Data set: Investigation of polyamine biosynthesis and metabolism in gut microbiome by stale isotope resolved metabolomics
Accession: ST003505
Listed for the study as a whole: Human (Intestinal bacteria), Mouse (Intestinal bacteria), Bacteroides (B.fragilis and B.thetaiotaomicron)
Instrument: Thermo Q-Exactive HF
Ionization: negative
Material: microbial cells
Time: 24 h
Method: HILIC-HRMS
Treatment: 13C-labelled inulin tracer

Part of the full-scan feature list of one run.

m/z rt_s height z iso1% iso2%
91.0197 563 1.3e6 - - -
151.0600 564 7.8e5 - - -
61.9863 564 7.0e5 - - -
91.0197 564 1.7e6 - - -
61.9862 564 1.5e6 - - -
68.9936 564 8.8e5 - - -
61.9944 564 7.4e5 - - -
135.0378 564 6.9e5 - - -
116.0693 564 6.2e5 - - -
257.0753 564 4.5e5 1 15 -
167.9944 565 8.7e5 - - -
151.0601 565 6.7e5 - - -
59.0118 566 5.4e5 - - -
61.9862 567 9.5e5 - - -
167.9944 567 8.7e5 - - -
60.9910 568 2.1e7 1 3 -
132.0277 569 2.5e6 - - -
115.0740 569 9.2e5 - - -
68.9936 569 9.0e5 - - -
270.9862 569 4.8e6 - - -
174.0382 569 3.3e6 - - -
91.0197 569 1.7e6 1 3 5
135.0378 569 1.7e6 - - -
61.9862 569 1.5e6 - - -
171.0030 569 9.3e5 - - -
151.0601 569 6.9e5 - - -
272.9820 569 6.6e5 - - -
267.0090 569 6.5e5 1 8 -
65.0124 570 1.5e6 - - -
132.0277 571 3.6e6 - - -
135.0378 571 2.4e6 1 4 -
65.0124 571 1.7e6 - - -
91.0197 571 1.3e6 - - -
101.0584 571 1.1e6 - - -
189.0572 571 1.1e6 - - -
115.0740 571 9.8e5 - - -
116.0693 571 8.1e5 - - -
59.0118 571 5.0e5 - - -
194.0740 573 7.4e5 - - -
190.0605 574 9.9e6 1 8 11
